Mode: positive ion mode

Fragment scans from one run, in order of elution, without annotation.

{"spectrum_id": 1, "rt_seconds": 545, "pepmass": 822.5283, "peaks": [[215.1292, 31], [307.2617, 23], [309.2759, 33], [818.5454, 27], [819.0231, 21], [819.5302, 24], [819.6033, 23], [820.0366, 36], [820.5463, 27], [822.5361, 100]]}

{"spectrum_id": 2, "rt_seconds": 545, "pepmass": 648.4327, "peaks": [[307.2616, 9], [309.2752, 29], [311.2981, 10], [645.4320, 12], [645.5052, 10], [646.4396, 12], [646.4688, 12], [646.5421, 14], [646.7525, 14], [648.4357, 100]]}

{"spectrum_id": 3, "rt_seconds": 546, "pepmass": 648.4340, "peaks": [[81.0751, 10], [83.0834, 12], [307.2617, 11], [309.2823, 38], [311.2954, 12], [333.1660, 9], [514.6155, 9], [645.4781, 17], [646.5504, 9], [648.4315, 100]]}

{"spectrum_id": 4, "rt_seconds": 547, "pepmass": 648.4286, "peaks": [[133.0833, 7], [309.2834, 18], [323.2569, 8], [329.2123, 9], [368.3109, 9], [629.9592, 8], [645.4716, 9], [646.4225, 17], [646.5397, 20], [648.4297, 100]]}

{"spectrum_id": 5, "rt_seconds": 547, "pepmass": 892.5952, "peaks": [[307.2661, 41], [309.2786, 47], [323.2592, 22], [888.5717, 52], [889.0964, 43], [889.5795, 56], [890.0741, 39], [890.5778, 56], [891.0737, 35], [892.5893, 100]]}

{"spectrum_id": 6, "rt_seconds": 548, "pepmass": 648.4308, "peaks": [[81.0319, 14], [109.0992, 13], [163.1118, 15], [273.1934, 11], [309.2834, 14], [323.2617, 11], [645.4268, 12], [645.4564, 16], [645.5166, 11], [648.4287, 100]]}

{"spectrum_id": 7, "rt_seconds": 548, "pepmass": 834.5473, "peaks": [[307.2651, 47], [309.2794, 93], [830.5471, 32], [831.0441, 93], [831.5196, 39], [831.5618, 38], [831.6353, 40], [832.0513, 53], [832.5475, 71], [834.5436, 100]]}

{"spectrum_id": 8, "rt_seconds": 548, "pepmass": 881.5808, "peaks": [[135.1197, 17], [307.2620, 21], [309.2764, 58], [311.2985, 25], [877.6210, 25], [878.0692, 17], [878.5744, 48], [879.0718, 68], [879.5771, 100], [881.5823, 46]]}

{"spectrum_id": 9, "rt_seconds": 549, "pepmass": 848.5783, "peaks": [[307.2629, 67], [309.2804, 72], [311.2976, 41], [844.5506, 100], [845.0553, 72], [845.5679, 92], [845.6483, 35], [846.0491, 71], [846.5460, 83], [847.0542, 61]]}

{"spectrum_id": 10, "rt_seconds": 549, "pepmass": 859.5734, "peaks": [[307.2651, 43], [309.2810, 72], [323.2562, 22], [855.5640, 30], [856.0513, 26], [856.5564, 100], [856.6523, 21], [857.0624, 79], [857.5577, 83], [858.0511, 35]]}

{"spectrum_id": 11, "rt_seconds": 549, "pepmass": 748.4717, "peaks": [[283.2637, 28], [309.2800, 42], [744.4907, 31], [744.9792, 28], [745.4854, 100], [745.5490, 33], [745.5992, 26], [745.9886, 56], [746.4919, 80], [746.5580, 26]]}

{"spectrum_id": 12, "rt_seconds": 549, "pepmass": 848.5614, "peaks": [[307.2657, 32], [309.2773, 45], [311.2942, 17], [844.5442, 40], [845.0571, 37], [845.5587, 37], [846.0675, 19], [846.5460, 42], [847.0555, 33], [848.5641, 100]]}

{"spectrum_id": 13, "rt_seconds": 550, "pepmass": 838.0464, "peaks": [[283.2644, 22], [307.2624, 52], [309.2808, 71], [310.2866, 20], [834.5433, 99], [834.8317, 18], [835.0508, 91], [835.5528, 74], [836.0348, 42], [838.0396, 100]]}

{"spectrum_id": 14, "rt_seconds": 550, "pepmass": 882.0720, "peaks": [[283.2627, 21], [309.2795, 34], [311.3073, 20], [323.2581, 20], [878.0850, 18], [878.5765, 56], [879.0781, 35], [879.5917, 47], [880.0795, 24], [882.0728, 100]]}

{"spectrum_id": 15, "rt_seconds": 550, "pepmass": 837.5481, "peaks": [[307.2661, 24], [309.2805, 42], [310.2868, 29], [833.5432, 36], [833.6188, 22], [834.0579, 33], [834.5454, 80], [835.0466, 92], [835.5461, 66], [837.5422, 100]]}

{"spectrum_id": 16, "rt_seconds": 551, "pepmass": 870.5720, "peaks": [[283.2600, 15], [307.2656, 13], [866.5759, 25], [867.0706, 37], [867.2512, 18], [867.5900, 28], [868.0557, 24], [868.5692, 30], [869.0607, 28], [870.5749, 100]]}

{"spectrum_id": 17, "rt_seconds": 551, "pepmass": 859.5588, "peaks": [[307.2635, 18], [309.2756, 15], [311.2866, 10], [325.2738, 14], [780.9915, 10], [855.5345, 12], [856.5535, 41], [857.0604, 24], [857.5648, 35], [859.5597, 100]]}

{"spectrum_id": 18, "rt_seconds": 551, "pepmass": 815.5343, "peaks": [[307.2633, 36], [309.2793, 53], [811.5304, 34], [812.0412, 25], [812.5424, 56], [813.0316, 50], [813.5430, 53], [813.6389, 27], [814.0320, 42], [815.5301, 100]]}

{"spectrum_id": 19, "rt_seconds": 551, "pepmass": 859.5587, "peaks": [[199.1339, 18], [307.2613, 20], [309.2798, 21], [856.0528, 16], [856.5578, 47], [856.6396, 18], [857.0646, 26], [857.5700, 32], [857.6680, 19], [859.5617, 100]]}

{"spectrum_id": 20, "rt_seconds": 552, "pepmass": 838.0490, "peaks": [[263.2381, 11], [307.2623, 24], [309.2790, 29], [310.2853, 10], [834.0482, 9], [834.5386, 38], [835.0532, 22], [835.5521, 50], [836.0527, 32], [838.0443, 100]]}

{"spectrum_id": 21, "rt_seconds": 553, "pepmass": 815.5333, "peaks": [[307.2658, 27], [308.2656, 7], [309.2776, 21], [811.5859, 11], [811.6352, 7], [812.5314, 45], [813.0399, 34], [813.5412, 24], [813.6381, 7], [815.5320, 100]]}

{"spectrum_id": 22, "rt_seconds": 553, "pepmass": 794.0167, "peaks": [[199.1310, 12], [307.2611, 23], [309.2786, 38], [325.2740, 20], [790.5199, 50], [791.0295, 49], [791.5294, 40], [791.6193, 10], [792.0262, 37], [794.0164, 100]]}

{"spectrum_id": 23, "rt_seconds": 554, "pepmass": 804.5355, "peaks": [[307.2620, 20], [309.2791, 17], [800.5225, 13], [801.0251, 15], [801.5471, 22], [802.0481, 17], [802.5334, 26], [802.8837, 14], [803.0209, 19], [804.5345, 100]]}

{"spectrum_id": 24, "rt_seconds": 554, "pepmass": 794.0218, "peaks": [[307.2639, 31], [309.2799, 35], [311.2886, 12], [325.2750, 9], [790.5141, 30], [791.0411, 30], [791.5161, 30], [791.5751, 9], [792.0230, 9], [794.0209, 100]]}

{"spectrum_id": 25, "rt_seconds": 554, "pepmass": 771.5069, "peaks": [[133.0852, 9], [307.2644, 18], [309.2785, 37], [325.2700, 14], [710.4490, 10], [767.5972, 15], [768.5065, 71], [769.0083, 54], [769.5244, 38], [771.5027, 100]]}

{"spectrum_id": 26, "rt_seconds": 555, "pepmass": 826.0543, "peaks": [[307.2651, 17], [309.2798, 18], [311.2949, 19], [822.0242, 9], [822.5405, 22], [823.5418, 30], [823.6228, 11], [824.0557, 13], [824.5409, 22], [826.0480, 100]]}

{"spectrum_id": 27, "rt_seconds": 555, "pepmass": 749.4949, "peaks": [[133.0841, 10], [307.2640, 33], [309.2832, 21], [325.2744, 8], [745.4922, 9], [745.9889, 12], [746.4911, 62], [746.9985, 58], [747.4994, 32], [749.4930, 100]]}

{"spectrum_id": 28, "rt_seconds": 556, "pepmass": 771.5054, "peaks": [[133.0862, 7], [307.2626, 26], [309.2779, 17], [767.4841, 8], [768.5149, 23], [769.0106, 31], [769.5139, 29], [769.6071, 6], [769.6437, 6], [771.5037, 100]]}

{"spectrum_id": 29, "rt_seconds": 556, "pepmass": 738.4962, "peaks": [[89.0604, 15], [307.2655, 33], [309.2831, 30], [310.2798, 12], [734.9912, 13], [735.4731, 20], [735.9752, 13], [736.4837, 72], [736.9887, 51], [738.4984, 100]]}

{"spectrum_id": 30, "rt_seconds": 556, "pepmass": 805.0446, "peaks": [[307.2667, 12], [801.0453, 9], [801.5428, 9], [802.0358, 11], [802.5654, 7], [802.8886, 9], [803.0206, 11], [803.2226, 12], [803.5328, 100], [805.0397, 41]]}

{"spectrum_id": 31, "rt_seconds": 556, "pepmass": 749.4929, "peaks": [[283.2619, 5], [307.2654, 16], [308.2674, 4], [309.2801, 15], [310.2785, 4], [745.5018, 4], [746.4935, 24], [746.9999, 34], [747.5072, 20], [749.4932, 100]]}

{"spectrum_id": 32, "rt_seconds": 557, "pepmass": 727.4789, "peaks": [[245.2258, 17], [307.2638, 34], [309.2813, 33], [311.2888, 18], [723.4805, 16], [724.4803, 52], [724.9835, 61], [725.4852, 38], [725.5443, 22], [727.4758, 100]]}

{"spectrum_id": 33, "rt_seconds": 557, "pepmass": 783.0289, "peaks": [[307.2642, 8], [308.2708, 4], [309.2793, 6], [779.5326, 10], [780.0068, 5], [780.0502, 6], [780.5158, 12], [781.0028, 5], [781.5161, 100], [783.0242, 39]]}

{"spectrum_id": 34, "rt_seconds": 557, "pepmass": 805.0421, "peaks": [[307.2642, 9], [309.2784, 15], [311.2905, 7], [801.0247, 6], [801.5380, 7], [802.5258, 12], [802.8927, 12], [803.0356, 11], [803.5319, 100], [805.0389, 29]]}

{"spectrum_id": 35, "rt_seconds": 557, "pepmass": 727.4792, "peaks": [[307.2636, 19], [309.2746, 17], [311.3013, 9], [325.2707, 11], [724.4839, 30], [724.5787, 8], [724.9870, 39], [725.4830, 25], [725.5529, 9], [727.4829, 100]]}

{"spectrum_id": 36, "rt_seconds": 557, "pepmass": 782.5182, "peaks": [[283.2602, 8], [307.2652, 17], [309.2789, 17], [311.2931, 15], [779.5202, 12], [779.6124, 7], [780.0165, 9], [780.5069, 22], [781.0017, 10], [782.5253, 100]]}

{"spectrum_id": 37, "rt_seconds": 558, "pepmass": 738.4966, "peaks": [[307.2642, 12], [309.2775, 12], [310.2852, 5], [311.2928, 12], [325.2705, 8], [735.4804, 7], [735.5126, 8], [736.4865, 24], [736.9841, 28], [738.4952, 100]]}

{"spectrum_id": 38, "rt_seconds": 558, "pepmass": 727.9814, "peaks": [[89.0586, 9], [307.2607, 33], [309.2762, 19], [311.2988, 11], [724.4833, 63], [724.9918, 27], [725.4828, 35], [725.5828, 8], [726.4701, 17], [727.9823, 100]]}

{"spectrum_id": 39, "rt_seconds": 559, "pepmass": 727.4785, "peaks": [[307.2616, 23], [309.2787, 19], [311.2913, 12], [723.5677, 9], [723.9803, 7], [724.4834, 37], [724.9838, 41], [725.4921, 29], [725.5810, 9], [727.4829, 100]]}

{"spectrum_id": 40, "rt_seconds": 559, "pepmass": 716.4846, "peaks": [[307.2650, 25], [309.2791, 12], [311.2954, 10], [712.9854, 9], [713.4725, 13], [713.5396, 8], [714.4692, 21], [714.5485, 5], [714.9738, 16], [716.4804, 100]]}

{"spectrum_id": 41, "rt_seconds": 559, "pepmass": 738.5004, "peaks": [[307.2614, 8], [309.2786, 16], [310.2851, 6], [311.2982, 11], [325.2717, 8], [735.4926, 13], [736.0240, 6], [736.4806, 28], [736.9897, 16], [738.4984, 100]]}

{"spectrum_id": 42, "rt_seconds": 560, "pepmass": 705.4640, "peaks": [[263.2339, 5], [307.2621, 21], [309.2792, 10], [310.2849, 6], [311.2992, 10], [312.3019, 5], [702.4777, 29], [702.9736, 26], [703.4775, 29], [705.4671, 100]]}

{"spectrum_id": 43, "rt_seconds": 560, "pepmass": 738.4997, "peaks": [[117.0890, 6], [307.2629, 17], [309.2770, 16], [311.2919, 11], [325.2747, 7], [735.4970, 12], [735.9825, 9], [736.4871, 19], [736.9816, 9], [738.4965, 100]]}

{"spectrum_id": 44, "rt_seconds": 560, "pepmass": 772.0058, "peaks": [[262.2589, 7], [307.2619, 21], [309.2776, 15], [768.0000, 11], [768.5176, 18], [769.0157, 22], [769.5042, 17], [769.6011, 9], [770.0296, 9], [772.0027, 100]]}

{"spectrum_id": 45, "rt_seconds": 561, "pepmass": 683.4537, "peaks": [[307.2679, 24], [308.2636, 10], [309.2769, 21], [401.2304, 11], [680.4565, 62], [680.7740, 12], [680.9612, 42], [681.4528, 32], [681.7861, 13], [683.4520, 100]]}

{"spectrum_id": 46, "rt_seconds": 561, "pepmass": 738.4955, "peaks": [[133.0869, 6], [307.2616, 12], [309.2817, 11], [311.2945, 11], [735.4688, 12], [735.9719, 8], [736.0320, 6], [736.4926, 20], [736.9882, 12], [738.4986, 100]]}

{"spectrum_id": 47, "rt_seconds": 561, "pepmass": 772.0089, "peaks": [[262.2552, 13], [307.2620, 17], [309.2740, 11], [590.5477, 12], [752.6074, 11], [769.0255, 13], [769.5066, 20], [769.6098, 10], [770.4968, 13], [772.0046, 100]]}

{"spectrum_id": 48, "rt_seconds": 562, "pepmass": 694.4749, "peaks": [[307.2610, 14], [309.2774, 9], [311.2936, 6], [690.9741, 4], [691.4528, 12], [691.9547, 7], [692.4537, 26], [692.7584, 5], [692.9608, 9], [694.4708, 100]]}

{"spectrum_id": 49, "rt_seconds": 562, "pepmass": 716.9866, "peaks": [[307.2592, 8], [308.2644, 3], [309.2807, 7], [310.3071, 3], [311.3022, 3], [325.2748, 3], [714.4653, 13], [714.9721, 12], [715.4789, 100], [716.9855, 28]]}

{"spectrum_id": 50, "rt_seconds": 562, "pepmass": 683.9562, "peaks": [[308.2668, 15], [309.2780, 26], [325.2818, 12], [680.4700, 25], [680.5531, 15], [680.9607, 46], [681.1874, 13], [681.4576, 23], [681.5312, 27], [683.9526, 100]]}

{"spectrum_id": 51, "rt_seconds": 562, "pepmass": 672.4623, "peaks": [[307.2635, 41], [309.2822, 13], [310.2855, 9], [669.4366, 18], [669.5245, 25], [670.4370, 47], [670.4815, 12], [670.5258, 16], [670.9428, 27], [672.4607, 100]]}

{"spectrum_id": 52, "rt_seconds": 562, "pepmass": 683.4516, "peaks": [[177.1161, 13], [307.2648, 19], [309.2812, 12], [401.2321, 22], [680.4567, 35], [680.9642, 25], [681.1892, 11], [681.4557, 28], [681.5527, 14], [683.4537, 100]]}

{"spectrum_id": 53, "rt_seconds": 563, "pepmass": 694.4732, "peaks": [[307.2642, 8], [308.2677, 6], [311.2926, 6], [525.3694, 8], [690.7870, 7], [691.9581, 12], [692.4629, 27], [692.5884, 14], [692.9551, 13], [694.4709, 100]]}

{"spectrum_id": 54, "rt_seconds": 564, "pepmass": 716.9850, "peaks": [[307.2752, 7], [309.2788, 6], [713.4825, 4], [713.5557, 5], [713.9909, 4], [714.4698, 13], [714.5422, 5], [714.9736, 13], [715.4789, 100], [716.9880, 38]]}

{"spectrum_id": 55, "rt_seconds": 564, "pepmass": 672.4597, "peaks": [[307.2614, 16], [309.2811, 21], [311.2858, 15], [669.4324, 11], [669.5010, 15], [670.4338, 16], [670.4897, 17], [670.8557, 10], [670.9490, 21], [672.4539, 100]]}

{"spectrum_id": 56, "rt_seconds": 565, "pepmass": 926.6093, "peaks": [[307.2635, 42], [309.2810, 43], [847.5526, 28], [922.0837, 18], [922.5988, 28], [923.1047, 61], [923.6008, 40], [924.1070, 21], [924.6251, 63], [926.6003, 100]]}

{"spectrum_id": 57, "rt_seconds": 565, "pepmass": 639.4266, "peaks": [[89.0587, 13], [90.0704, 13], [161.1376, 13], [174.0768, 15], [175.1301, 13], [636.4251, 51], [636.5151, 21], [636.5453, 15], [636.9340, 14], [639.4234, 100]]}

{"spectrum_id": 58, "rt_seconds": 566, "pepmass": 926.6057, "peaks": [[307.2668, 8], [309.2777, 12], [845.0673, 9], [922.5995, 18], [923.0795, 17], [923.1197, 14], [923.6027, 29], [924.1092, 19], [924.6097, 23], [926.6024, 100]]}

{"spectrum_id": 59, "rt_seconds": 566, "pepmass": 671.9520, "peaks": [[309.2788, 10], [417.3109, 9], [438.2823, 12], [668.4487, 11], [668.5563, 10], [669.4379, 12], [669.4807, 20], [669.9518, 8], [670.4392, 21], [671.9541, 100]]}

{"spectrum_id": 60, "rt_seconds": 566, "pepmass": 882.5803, "peaks": [[309.2824, 27], [878.5758, 29], [879.0916, 26], [879.5682, 41], [880.0787, 38], [880.2822, 21], [880.5969, 79], [880.9462, 29], [881.0693, 28], [882.5811, 100]]}

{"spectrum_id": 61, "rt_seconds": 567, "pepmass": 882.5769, "peaks": [[307.2675, 11], [309.2789, 14], [878.5646, 18], [879.0674, 11], [879.5688, 20], [880.0582, 13], [880.5931, 37], [880.9273, 12], [880.9681, 12], [882.5800, 100]]}

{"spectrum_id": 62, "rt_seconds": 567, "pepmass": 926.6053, "peaks": [[283.2631, 10], [307.2701, 15], [309.2847, 14], [311.2943, 8], [923.1248, 9], [923.5808, 21], [923.6493, 11], [924.1028, 31], [924.6127, 28], [926.6015, 100]]}

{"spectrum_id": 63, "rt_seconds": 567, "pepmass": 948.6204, "peaks": [[215.1291, 14], [309.2790, 25], [862.0771, 20], [870.0738, 16], [944.6146, 17], [945.1068, 22], [945.6171, 28], [946.1363, 23], [946.6298, 22], [948.6231, 100]]}

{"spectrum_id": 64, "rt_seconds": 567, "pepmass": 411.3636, "peaks": [[84.0826, 8], [93.0686, 7], [111.1187, 11], [135.1212, 12], [177.1681, 8], [186.1865, 8], [327.2967, 12], [366.3893, 8], [409.2363, 17], [411.3640, 100]]}

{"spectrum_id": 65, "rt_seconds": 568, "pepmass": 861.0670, "peaks": [[307.2655, 19], [309.2805, 16], [857.5616, 19], [858.0526, 18], [858.0901, 14], [858.5684, 23], [858.6080, 15], [859.0751, 12], [859.5634, 11], [861.0660, 100]]}

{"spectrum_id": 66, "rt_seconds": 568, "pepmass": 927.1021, "peaks": [[309.2776, 13], [839.0533, 13], [847.5574, 15], [923.1017, 7], [923.6104, 9], [923.7223, 7], [924.1231, 21], [924.6241, 32], [925.1080, 14], [927.1036, 100]]}

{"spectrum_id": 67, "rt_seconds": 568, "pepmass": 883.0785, "peaks": [[309.2826, 17], [879.0729, 6], [879.5671, 15], [880.0828, 12], [880.2861, 6], [880.6000, 23], [880.9447, 11], [881.0913, 10], [881.5773, 14], [883.0807, 100]]}

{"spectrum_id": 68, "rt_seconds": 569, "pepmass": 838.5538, "peaks": [[283.1103, 7], [309.2463, 8], [309.2780, 18], [835.0551, 14], [835.5490, 34], [835.6097, 10], [836.0651, 18], [836.5555, 45], [836.9193, 20], [838.5500, 100]]}

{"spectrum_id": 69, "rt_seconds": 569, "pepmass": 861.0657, "peaks": [[117.0930, 4], [307.2723, 5], [309.2806, 6], [857.0651, 3], [857.5730, 7], [858.0870, 11], [858.5948, 13], [859.0811, 8], [859.5551, 10], [861.0669, 100]]}

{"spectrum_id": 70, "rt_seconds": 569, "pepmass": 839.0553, "peaks": [[307.2641, 11], [309.2779, 19], [835.5464, 16], [835.6033, 11], [836.0712, 11], [836.5559, 21], [837.0671, 15], [837.2538, 12], [837.5414, 33], [839.0540, 100]]}

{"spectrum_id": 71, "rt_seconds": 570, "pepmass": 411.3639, "peaks": [[93.0731, 11], [121.1014, 9], [123.0408, 8], [123.0828, 9], [142.1222, 7], [217.1472, 8], [257.0492, 8], [292.1075, 7], [379.4164, 9], [411.3656, 100]]}

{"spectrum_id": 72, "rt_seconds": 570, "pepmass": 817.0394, "peaks": [[157.1207, 12], [283.2662, 9], [284.2672, 11], [307.2610, 24], [813.0406, 9], [813.5421, 45], [814.0457, 19], [814.5413, 19], [815.0522, 21], [817.0344, 100]]}

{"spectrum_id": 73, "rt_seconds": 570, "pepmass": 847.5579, "peaks": [[307.2655, 14], [309.2776, 22], [510.3314, 10], [760.0052, 16], [843.5460, 12], [844.0672, 9], [844.5578, 25], [845.0588, 38], [845.5399, 39], [847.5562, 100]]}

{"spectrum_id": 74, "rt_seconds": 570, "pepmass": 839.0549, "peaks": [[307.2656, 14], [309.2759, 19], [809.5476, 4], [835.0848, 3], [835.5465, 10], [836.0758, 9], [836.5703, 23], [836.9065, 12], [837.0403, 10], [839.0524, 100]]}

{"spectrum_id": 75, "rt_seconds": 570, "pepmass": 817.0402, "peaks": [[307.2654, 18], [309.2784, 25], [310.2842, 8], [737.4941, 11], [813.5413, 7], [814.0598, 20], [814.5466, 25], [815.0530, 11], [815.5360, 26], [817.0417, 100]]}

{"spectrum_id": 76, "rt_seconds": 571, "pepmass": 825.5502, "peaks": [[283.2638, 8], [307.2639, 14], [309.2780, 22], [822.2396, 11], [822.5465, 16], [823.0300, 13], [823.5353, 24], [823.6262, 11], [824.0322, 17], [825.5461, 100]]}

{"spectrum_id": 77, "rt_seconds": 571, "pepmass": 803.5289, "peaks": [[283.2647, 18], [307.2610, 15], [309.2783, 18], [768.0246, 7], [800.5246, 9], [801.0342, 25], [801.5266, 19], [801.5826, 15], [802.0255, 18], [803.5315, 100]]}

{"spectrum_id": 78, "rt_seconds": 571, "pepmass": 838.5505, "peaks": [[307.2642, 4], [309.2811, 4], [310.2804, 4], [834.5419, 2], [835.0464, 3], [835.5533, 3], [836.0749, 6], [836.5719, 14], [836.9016, 4], [838.5493, 100]]}

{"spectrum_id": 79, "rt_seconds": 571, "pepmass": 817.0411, "peaks": [[283.2658, 5], [307.2628, 11], [309.2792, 16], [813.5333, 6], [813.5829, 6], [814.0547, 6], [814.5536, 10], [815.0405, 9], [815.5345, 10], [817.0395, 100]]}

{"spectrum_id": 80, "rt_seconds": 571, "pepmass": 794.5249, "peaks": [[307.2660, 13], [309.2782, 12], [583.3936, 6], [790.5161, 6], [791.5139, 10], [791.5627, 8], [792.0367, 14], [792.5208, 14], [792.5795, 17], [794.5239, 100]]}

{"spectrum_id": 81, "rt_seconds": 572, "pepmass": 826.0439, "peaks": [[307.2624, 33], [309.2793, 37], [822.5446, 29], [822.5737, 24], [822.9109, 11], [823.0408, 16], [823.5276, 30], [824.0498, 18], [824.5430, 24], [826.0418, 100]]}

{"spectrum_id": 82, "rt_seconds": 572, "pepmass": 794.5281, "peaks": [[283.2627, 4], [307.2605, 8], [308.2613, 3], [309.2801, 7], [790.5117, 5], [792.0475, 4], [792.5359, 8], [792.5826, 11], [793.0242, 6], [794.5275, 100]]}

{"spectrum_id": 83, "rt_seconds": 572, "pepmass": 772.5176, "peaks": [[283.2623, 8], [307.2623, 18], [590.5473, 8], [602.5103, 8], [769.0186, 10], [769.5217, 13], [770.0226, 8], [770.5244, 21], [770.9965, 9], [772.5123, 100]]}

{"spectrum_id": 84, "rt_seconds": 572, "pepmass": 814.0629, "peaks": [[121.1021, 27], [133.0880, 37], [283.2615, 37], [307.2613, 100], [309.2823, 92], [310.2866, 40], [810.0379, 29], [810.5513, 34], [811.5337, 43], [812.0414, 27]]}

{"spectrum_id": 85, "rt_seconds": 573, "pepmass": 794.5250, "peaks": [[307.2645, 8], [308.2626, 3], [309.2775, 6], [790.5222, 3], [791.0264, 3], [791.5256, 4], [792.0443, 7], [792.4875, 2], [792.5496, 10], [794.5270, 100]]}

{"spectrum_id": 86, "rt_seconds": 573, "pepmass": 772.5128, "peaks": [[283.2638, 7], [307.2638, 8], [309.2815, 8], [768.9518, 5], [769.0253, 7], [769.5339, 6], [770.0162, 6], [770.5295, 11], [771.0115, 10], [772.5149, 100]]}

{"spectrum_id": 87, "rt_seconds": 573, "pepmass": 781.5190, "peaks": [[280.0094, 8], [307.2638, 13], [310.2871, 7], [777.5677, 6], [778.0324, 5], [778.4850, 6], [779.0372, 9], [779.5097, 21], [779.5949, 10], [781.5182, 100]]}

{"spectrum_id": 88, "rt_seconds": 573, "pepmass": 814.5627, "peaks": [[283.2593, 39], [307.2625, 56], [308.2665, 22], [309.2781, 100], [310.2858, 27], [811.0299, 33], [811.5499, 40], [811.6191, 32], [812.5328, 29], [813.0414, 27]]}

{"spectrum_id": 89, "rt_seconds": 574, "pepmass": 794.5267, "peaks": [[133.0835, 3], [283.2694, 2], [307.2613, 8], [309.2799, 5], [783.5267, 2], [790.5515, 2], [791.5201, 2], [792.0438, 11], [792.5481, 11], [794.5252, 100]]}

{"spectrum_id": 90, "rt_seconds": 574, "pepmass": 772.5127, "peaks": [[284.2713, 4], [307.2632, 7], [309.2768, 10], [768.5092, 5], [769.0108, 5], [769.4952, 5], [770.0263, 6], [770.5209, 9], [771.0033, 5], [772.5121, 100]]}

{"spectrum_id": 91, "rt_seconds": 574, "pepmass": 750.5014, "peaks": [[177.1116, 6], [307.2553, 10], [309.2762, 8], [747.0333, 5], [747.5085, 10], [747.5496, 5], [748.0195, 9], [748.4852, 7], [748.5192, 7], [750.4977, 100]]}

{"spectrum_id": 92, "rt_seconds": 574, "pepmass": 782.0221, "peaks": [[283.2612, 12], [307.2655, 23], [309.2797, 38], [310.2754, 8], [751.4973, 8], [778.5166, 13], [779.0159, 12], [779.5065, 24], [780.0079, 15], [782.0206, 100]]}

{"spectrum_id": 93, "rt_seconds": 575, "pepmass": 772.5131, "peaks": [[283.2602, 1], [307.2643, 6], [309.2794, 6], [310.2782, 1], [769.0024, 2], [769.5109, 4], [769.6204, 2], [770.0247, 5], [770.5378, 9], [772.5109, 100]]}

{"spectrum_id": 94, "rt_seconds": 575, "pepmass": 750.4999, "peaks": [[177.1115, 4], [283.2615, 5], [309.2739, 7], [311.2855, 7], [438.2915, 4], [747.5281, 6], [748.0199, 4], [748.5256, 9], [748.9718, 4], [750.4999, 100]]}

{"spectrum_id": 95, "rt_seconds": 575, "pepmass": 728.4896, "peaks": [[283.2628, 16], [307.2745, 7], [309.2785, 21], [379.1489, 6], [724.9863, 28], [725.4847, 11], [725.5928, 10], [725.9969, 8], [726.5105, 20], [728.4828, 100]]}

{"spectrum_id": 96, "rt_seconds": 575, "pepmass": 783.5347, "peaks": [[307.2630, 15], [309.2800, 21], [779.5009, 6], [779.6006, 6], [779.9952, 8], [780.5070, 14], [781.0533, 6], [781.5213, 100], [782.0198, 98], [783.5253, 11]]}

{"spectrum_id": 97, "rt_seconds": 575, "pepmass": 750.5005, "peaks": [[177.1084, 2], [307.2643, 7], [308.2695, 2], [309.2780, 7], [747.0349, 2], [747.4921, 2], [747.5250, 2], [748.0191, 6], [748.5209, 8], [750.5002, 100]]}

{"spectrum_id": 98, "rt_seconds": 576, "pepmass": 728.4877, "peaks": [[133.0833, 4], [197.1205, 4], [307.2627, 4], [309.2783, 11], [724.9742, 9], [725.4913, 7], [725.5912, 5], [726.0078, 6], [726.5047, 11], [728.4855, 100]]}

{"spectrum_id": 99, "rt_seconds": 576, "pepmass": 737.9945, "peaks": [[283.2624, 18], [307.2633, 15], [309.2801, 21], [569.3861, 13], [735.0013, 16], [735.4756, 38], [735.5774, 8], [735.9821, 12], [736.4851, 21], [737.9951, 100]]}

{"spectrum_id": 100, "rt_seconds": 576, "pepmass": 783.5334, "peaks": [[89.0613, 6], [307.2654, 12], [309.2782, 18], [750.4992, 7], [780.0044, 7], [780.5161, 11], [780.9962, 9], [781.5179, 100], [782.0181, 82], [783.5245, 12]]}

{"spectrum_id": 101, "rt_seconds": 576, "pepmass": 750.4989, "peaks": [[283.2671, 1], [307.2654, 6], [309.2794, 3], [310.2780, 1], [747.0336, 2], [747.5077, 2], [747.5771, 1], [748.0240, 4], [748.5297, 8], [750.4987, 100]]}

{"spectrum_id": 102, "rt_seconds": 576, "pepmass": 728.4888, "peaks": [[283.2637, 3], [307.2642, 8], [309.2748, 4], [717.9925, 2], [724.9695, 4], [725.4811, 3], [725.5818, 2], [726.0093, 4], [726.5116, 6], [728.4859, 100]]}

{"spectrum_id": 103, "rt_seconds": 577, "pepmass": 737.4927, "peaks": [[227.1951, 4], [283.2655, 8], [307.2629, 15], [309.2758, 12], [310.2779, 4], [569.3824, 4], [733.9648, 4], [735.0112, 7], [735.4915, 9], [737.4935, 100]]}

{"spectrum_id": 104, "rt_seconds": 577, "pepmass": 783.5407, "peaks": [[307.2635, 18], [309.2830, 10], [750.5087, 13], [750.9985, 9], [780.0049, 10], [780.5126, 13], [781.0121, 8], [781.5196, 89], [782.0161, 100], [783.5326, 11]]}

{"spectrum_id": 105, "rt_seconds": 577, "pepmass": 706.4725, "peaks": [[99.0844, 4], [283.2619, 7], [309.2778, 12], [310.2804, 5], [501.8779, 6], [702.9698, 7], [703.4680, 5], [704.0146, 6], [704.5045, 14], [706.4736, 100]]}

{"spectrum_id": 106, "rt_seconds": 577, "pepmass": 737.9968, "peaks": [[283.2676, 4], [307.2638, 18], [308.2614, 6], [309.2776, 19], [310.2841, 4], [734.4893, 3], [735.0009, 7], [735.4879, 9], [736.4775, 7], [737.9924, 100]]}

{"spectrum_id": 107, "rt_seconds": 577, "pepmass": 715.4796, "peaks": [[251.1520, 3], [283.2628, 11], [307.2701, 10], [309.2815, 11], [507.3194, 3], [712.5745, 3], [713.0031, 5], [713.4581, 7], [713.5352, 6], [715.4771, 100]]}

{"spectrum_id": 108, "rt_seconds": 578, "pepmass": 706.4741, "peaks": [[283.2566, 2], [307.2598, 6], [308.2707, 3], [309.2802, 4], [310.2831, 4], [702.9918, 3], [703.4995, 2], [703.9987, 5], [704.5013, 5], [706.4722, 100]]}

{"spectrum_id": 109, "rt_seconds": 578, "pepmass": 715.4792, "peaks": [[137.0885, 3], [283.2631, 5], [307.2629, 10], [309.2792, 11], [568.3665, 4], [660.4462, 4], [713.0069, 4], [713.4814, 7], [713.9644, 6], [715.4783, 100]]}

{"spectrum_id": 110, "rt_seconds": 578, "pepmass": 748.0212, "peaks": [[283.2596, 40], [307.2628, 91], [309.2828, 93], [310.2810, 25], [740.0163, 21], [744.5031, 31], [745.4785, 40], [745.9828, 23], [746.4853, 41], [748.0193, 100]]}

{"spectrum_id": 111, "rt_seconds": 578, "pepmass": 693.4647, "peaks": [[283.2668, 7], [307.2448, 5], [307.2614, 6], [309.2780, 11], [310.2871, 7], [690.9970, 5], [691.4476, 13], [691.5415, 5], [691.9612, 8], [693.4686, 100]]}

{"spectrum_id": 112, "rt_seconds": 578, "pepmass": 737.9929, "peaks": [[283.2618, 13], [307.2633, 19], [309.2784, 14], [310.2812, 9], [706.9695, 10], [735.4706, 11], [735.5207, 13], [735.9944, 16], [736.4757, 13], [737.9924, 100]]}

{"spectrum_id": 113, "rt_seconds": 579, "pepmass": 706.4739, "peaks": [[283.2602, 3], [307.2616, 4], [308.2661, 2], [309.2774, 6], [702.9867, 2], [703.4548, 2], [703.4954, 2], [703.9927, 7], [704.4839, 6], [706.4740, 100]]}

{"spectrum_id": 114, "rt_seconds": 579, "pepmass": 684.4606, "peaks": [[87.0441, 4], [283.2632, 4], [307.2654, 4], [309.2751, 8], [680.9603, 6], [681.2062, 4], [681.4432, 5], [681.9677, 10], [682.4780, 8], [684.4639, 100]]}

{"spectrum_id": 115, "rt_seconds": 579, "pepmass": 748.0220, "peaks": [[307.2592, 71], [308.2655, 30], [309.2783, 100], [310.2817, 58], [715.9782, 26], [744.4911, 28], [744.8185, 18], [745.5385, 29], [746.0026, 36], [748.0128, 85]]}

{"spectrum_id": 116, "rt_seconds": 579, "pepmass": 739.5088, "peaks": [[307.2588, 15], [309.2795, 18], [310.2818, 4], [569.3874, 7], [706.4736, 4], [706.9794, 4], [736.4639, 5], [737.0004, 4], [737.4922, 100], [737.9916, 93]]}

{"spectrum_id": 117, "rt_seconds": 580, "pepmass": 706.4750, "peaks": [[263.2331, 1], [283.2625, 2], [307.2618, 4], [308.2755, 1], [309.2761, 2], [310.2844, 2], [695.4902, 1], [704.0021, 4], [704.5099, 3], [706.4736, 100]]}

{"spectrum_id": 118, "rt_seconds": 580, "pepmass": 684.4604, "peaks": [[191.1422, 3], [241.1107, 3], [283.2653, 7], [309.2843, 6], [310.2834, 4], [681.4735, 4], [681.5564, 4], [681.9850, 5], [682.4813, 7], [684.4587, 100]]}
